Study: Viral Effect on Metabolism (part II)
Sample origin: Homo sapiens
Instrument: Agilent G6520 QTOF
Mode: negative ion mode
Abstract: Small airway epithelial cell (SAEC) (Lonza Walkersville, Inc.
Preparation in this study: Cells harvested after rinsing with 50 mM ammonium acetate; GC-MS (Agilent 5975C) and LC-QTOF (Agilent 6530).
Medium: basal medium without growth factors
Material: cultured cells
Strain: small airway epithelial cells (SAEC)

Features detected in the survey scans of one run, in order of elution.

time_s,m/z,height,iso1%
756,502.254,7.8e2,-
756,286.098,7.6e2,-
757,277.051,9.6e2,-
757,511.304,8.7e2,-
758,444.967,8.3e2,-
759,444.248,9.4e2,-
759,529.284,9.0e2,-
760,463.285,1.2e3,-
761,351.095,1.1e3,-
761,130.993,1.1e3,-
761,156.951,1.0e3,-
761,460.310,8.2e2,-
761,271.018,7.8e2,-
762,497.276,1.2e3,53
762,635.359,1.1e3,-
763,432.261,1.4e3,-
763,304.169,1.4e3,-
763,503.278,1.1e3,-
763,134.971,1.1e3,-
763,624.397,8.7e2,-
763,430.246,7.9e2,-
764,490.293,8.0e2,-
765,194.936,1.1e3,-
766,591.334,1.6e3,-
766,253.217,1.6e3,-
766,605.994,1.2e3,-
766,263.040,1.1e3,-
766,347.210,9.7e2,-
766,361.190,8.5e2,-
766,311.167,8.2e2,-
767,253.069,1.0e3,-
767,388.135,1.0e3,-
767,445.269,9.2e2,-
767,637.351,9.1e2,-
767,538.322,8.3e2,-
767,957.972,8.2e2,-
769,176.980,9.4e2,-
769,490.302,8.1e2,-
770,337.237,1.3e3,-
770,235.112,8.0e2,-
771,663.349,1.2e3,-
771,450.313,1.0e3,-
771,277.052,8.3e2,-
771,269.246,7.6e2,-
772,474.274,1.2e3,-
772,501.259,1.0e3,-
772,661.368,8.5e2,-
774,241.217,1.3e3,-
774,365.242,1.2e3,-
774,391.242,1.1e3,-
774,129.090,8.9e2,-
774,248.048,8.0e2,-
775,318.147,9.1e2,-
776,435.284,1.6e3,-
776,394.976,8.5e2,-
777,460.300,9.6e2,-
777,665.334,7.7e2,55
777,566.311,7.6e2,-
778,583.345,1.1e3,-
778,334.143,1.1e3,-
778,517.287,1.0e3,-
778,499.271,8.5e2,-
778,254.022,8.2e2,-
778,495.275,7.6e2,-
779,530.301,8.1e2,-
779,457.283,7.8e2,-
779,248.052,7.7e2,-
780,230.987,1.5e3,-
780,1034.983,9.5e2,-
780,307.011,8.2e2,-
780,462.279,8.1e2,-
780,217.004,7.5e2,-
781,365.110,8.5e2,-
782,327.014,9.9e2,-
783,341.029,9.5e2,-
783,444.246,9.2e2,-
784,418.249,1.1e3,-
784,429.262,8.4e2,-
784,135.971,7.7e2,-
785,476.328,1.5e3,-
786,475.299,1.3e3,-
786,180.992,1.2e3,-
786,248.050,1.0e3,-
786,195.035,9.6e2,-
787,347.209,1.2e3,-
787,248.046,1.1e3,-
787,388.132,1.0e3,-
787,564.339,1.0e3,-
788,448.268,1.2e3,-
788,460.306,1.1e3,-
788,194.936,9.8e2,-
788,286.047,7.9e2,-
789,515.291,1.6e3,-
789,1177.237,1.3e3,-
789,208.935,8.9e2,-
789,543.300,8.4e2,-
789,691.978,8.3e2,-
789,538.323,7.9e2,-
790,220.887,1.6e3,-
790,178.985,7.7e2,-
790,446.254,7.6e2,-
791,351.094,1.0e3,-
791,281.250,9.9e2,-
791,450.308,9.1e2,-
791,215.035,8.3e2,-
791,621.353,8.2e2,-
791,556.321,7.4e2,-
792,156.948,1.1e3,-
792,635.353,9.1e2,-
792,261.057,7.5e2,-
793,235.181,1.5e3,-
793,417.269,1.4e3,-
793,418.255,1.1e3,-
793,502.256,8.7e2,-
793,457.285,8.0e2,-
794,404.233,1.1e3,-
796,391.249,1.2e3,-
796,156.945,1.0e3,-
797,472.254,1.0e3,-
797,406.247,9.2e2,-
797,625.391,8.6e2,-
797,502.248,8.0e2,-
798,304.170,1.3e3,-
798,445.276,9.6e2,-
798,254.026,8.0e2,-
799,365.228,1.2e3,-
799,460.301,1.1e3,-
799,199.169,9.8e2,-
799,361.186,7.4e2,-
800,337.235,1.2e3,-
800,195.037,7.8e2,-
801,516.287,9.6e2,-
801,603.345,7.8e2,-
801,318.261,7.8e2,-
802,205.053,1.2e3,-
802,445.282,1.1e3,-
802,446.259,8.1e2,-
802,474.275,7.9e2,-
802,462.279,7.9e2,-
802,415.264,7.5e2,-
803,263.103,8.6e2,-
803,277.054,8.2e2,-
804,291.101,1.4e3,-
804,663.350,1.1e3,-
804,380.974,1.1e3,-
804,129.092,9.4e2,-
804,254.021,9.0e2,-
804,431.272,7.4e2,-
805,448.270,1.4e3,-
805,263.037,1.1e3,-
805,420.251,9.2e2,-
805,501.264,9.2e2,-
806,513.284,1.1e3,-
806,430.250,8.2e2,-
807,271.021,1.1e3,-
808,192.067,1.0e3,-
808,377.194,7.8e2,-
809,180.990,1.4e3,-
809,513.291,1.2e3,-
809,254.027,8.9e2,-
809,423.274,8.0e2,-
809,210.915,7.7e2,-
810,220.065,1.3e3,-
810,351.095,1.1e3,-
810,271.080,8.5e2,-
811,968.005,1.1e3,-
811,665.341,7.8e2,-
812,457.289,8.0e2,-
812,341.031,7.9e2,-
813,488.281,1.5e3,-
813,565.314,8.5e2,-
814,391.248,1.4e3,-
814,248.048,9.2e2,-
814,474.267,8.9e2,-
814,563.351,7.5e2,-
815,230.990,1.3e3,-
815,275.105,1.3e3,-
815,471.257,1.2e3,-
815,334.142,9.1e2,-
815,446.251,8.4e2,-
816,418.252,1.2e3,-
816,327.015,1.1e3,-
816,372.107,8.3e2,-
816,430.246,8.0e2,-
817,436.281,9.1e2,-
817,276.048,7.6e2,-
818,419.254,8.4e2,-
818,317.093,8.1e2,-
818,350.107,7.7e2,-
818,409.277,7.4e2,-
819,471.263,1.3e3,-
819,444.247,9.5e2,-
820,472.253,1.1e3,-
820,271.024,1.0e3,-
820,565.322,9.6e2,-
820,662.374,8.4e2,-
820,361.191,8.0e2,-
821,351.094,1.1e3,-
821,516.283,8.0e2,-
821,254.026,7.6e2,-
822,388.129,1.2e3,-
822,517.281,1.0e3,50
822,491.283,8.0e2,-
823,253.216,1.4e3,-
823,957.976,1.3e3,-
823,1177.235,1.2e3,-
823,271.020,1.1e3,-
823,997.014,9.8e2,-
823,116.072,9.5e2,-
823,531.293,7.7e2,-
823,261.058,7.6e2,-
824,132.936,1.0e3,-
824,637.352,9.1e2,-
824,394.973,8.8e2,-
824,316.063,8.2e2,-
824,625.392,7.7e2,-
825,263.036,1.1e3,-
826,538.325,8.1e2,-
827,337.233,9.1e2,-
827,352.035,8.6e2,-
827,365.109,7.9e2,-
828,583.345,1.1e3,-
828,430.970,8.2e2,-
828,235.110,8.2e2,-
829,261.127,1.2e3,-
830,419.258,8.2e2,-
831,306.076,8.5e2,-
832,262.074,1.2e3,-
832,624.406,1.0e3,-
833,276.053,8.8e2,-
834,475.299,1.6e3,-
834,180.991,1.3e3,-
834,513.292,1.1e3,-
834,254.023,9.1e2,-
834,445.272,8.6e2,-
834,334.141,8.3e2,-
834,625.399,7.6e2,-
835,132.937,1.3e3,-
835,60.994,1.0e3,-
835,503.271,8.4e2,-
836,327.017,9.1e2,-
836,592.324,9.0e2,-
836,663.355,7.8e2,-
836,352.041,7.6e2,-
837,220.888,1.4e3,-
837,391.245,1.1e3,-
837,404.232,1.0e3,-
839,230.989,1.3e3,-
839,341.033,7.6e2,-
840,347.211,1.3e3,-
840,635.366,7.6e2,-
841,436.278,8.6e2,-
841,388.131,8.5e2,-
841,312.985,8.2e2,-
843,263.038,1.4e3,-
843,471.262,1.3e3,-
843,188.938,1.1e3,-
843,540.313,1.1e3,-
843,663.351,8.9e2,-
843,337.237,8.3e2,-
843,564.344,7.8e2,-
844,365.232,1.5e3,-
844,220.887,1.3e3,-
844,205.054,1.3e3,-
845,156.945,1.1e3,-
846,472.252,1.1e3,-
846,460.309,1.0e3,-
846,195.034,9.5e2,-
846,516.288,8.4e2,-
847,490.292,9.4e2,-
848,409.276,1.0e3,-
849,462.280,9.1e2,-
849,499.277,8.0e2,-
850,334.144,1.0e3,-
850,361.192,9.4e2,-
851,516.295,8.1e2,-
852,156.948,1.0e3,-
853,488.280,1.2e3,-
853,280.983,1.2e3,-
853,436.282,8.9e2,-
853,663.353,8.9e2,-
853,423.274,7.9e2,-
854,194.938,1.1e3,-
854,472.255,1.0e3,-
854,503.277,8.4e2,-
855,261.127,9.1e2,-
856,291.104,1.0e3,-
856,501.266,8.5e2,-
857,446.252,9.8e2,-
857,312.985,8.0e2,-
858,460.304,9.1e2,-
859,235.181,1.5e3,-
859,448.265,1.2e3,-
860,517.279,9.3e2,-
860,529.283,8.9e2,-
861,515.292,1.5e3,-
861,583.348,1.3e3,-
861,621.354,8.8e2,-
861,248.045,8.5e2,-
861,502.254,7.9e2,-
862,156.950,1.1e3,-
862,318.262,7.6e2,-
862,210.918,7.5e2,-
863,365.226,1.4e3,-
863,194.932,8.8e2,-
864,337.232,9.7e2,-
864,664.338,7.4e2,-
865,291.100,1.4e3,-
865,220.063,1.0e3,-
865,195.033,8.9e2,-
865,430.249,7.9e2,-
866,263.040,1.2e3,-
866,516.289,9.7e2,-
866,563.353,7.5e2,-
867,364.237,1.3e3,-
867,230.990,1.3e3,-
867,477.325,1.0e3,-
868,448.270,1.6e3,-
868,637.349,7.7e2,-
869,475.302,1.3e3,-
869,565.319,1.2e3,-
869,488.285,1.2e3,-
869,431.274,9.2e2,-
869,566.318,8.7e2,-
870,327.018,1.2e3,-
870,537.336,8.4e2,-
871,445.283,1.0e3,-
871,372.113,7.8e2,-
872,194.937,1.3e3,-
872,341.029,8.2e2,-
873,180.992,1.1e3,-
873,198.955,9.5e2,-
874,662.371,7.6e2,-
875,254.023,9.5e2,-
875,235.111,7.8e2,-
876,463.284,1.5e3,-
876,515.293,1.3e3,-
876,235.181,1.2e3,-
876,195.036,8.9e2,-
876,404.230,8.4e2,-
876,663.344,7.8e2,-
876,415.277,7.7e2,-
876,517.286,7.6e2,-
877,292.890,8.8e2,-
877,444.244,7.4e2,-
878,275.105,1.3e3,-
880,220.066,1.3e3,-
880,409.276,8.7e2,-
881,143.106,1.4e3,-
881,472.250,9.9e2,-
882,304.168,1.5e3,-
882,391.248,1.4e3,-
882,352.039,1.2e3,-
882,565.325,9.3e2,-
882,276.050,7.7e2,-
883,291.103,1.0e3,-
885,327.015,1.4e3,-
885,345.087,1.1e3,-
886,220.064,1.1e3,-
886,406.248,9.2e2,-
886,380.972,8.8e2,-
886,276.222,8.8e2,-
886,263.105,8.7e2,-
886,307.075,8.2e2,-
886,488.290,8.1e2,-
886,617.365,7.7e2,-
887,210.918,1.0e3,-
887,460.309,9.8e2,-
887,625.398,7.5e2,-
888,194.935,1.2e3,-
888,431.269,9.4e2,-
888,540.314,9.3e2,-
888,419.261,8.0e2,-
888,477.331,7.9e2,-
888,592.335,7.7e2,-
889,380.974,1.1e3,-
889,199.170,1.0e3,-
889,352.034,9.4e2,-
889,271.081,8.7e2,-
889,430.975,8.5e2,-
889,513.292,8.3e2,-
890,365.230,1.4e3,34
890,417.268,1.3e3,-
890,186.975,8.6e2,-
891,463.290,1.6e3,-
891,608.382,1.1e3,-
891,592.329,9.4e2,-
891,166.025,8.8e2,-
891,271.022,8.0e2,-
891,462.284,7.9e2,-
892,624.405,1.1e3,-
892,312.985,1.1e3,-
893,265.147,9.4e2,-
893,430.246,7.4e2,-
894,635.362,9.6e2,-
894,444.245,8.5e2,-
895,292.888,1.0e3,-
895,540.307,7.7e2,-
896,488.960,1.1e3,-
896,275.108,9.8e2,-
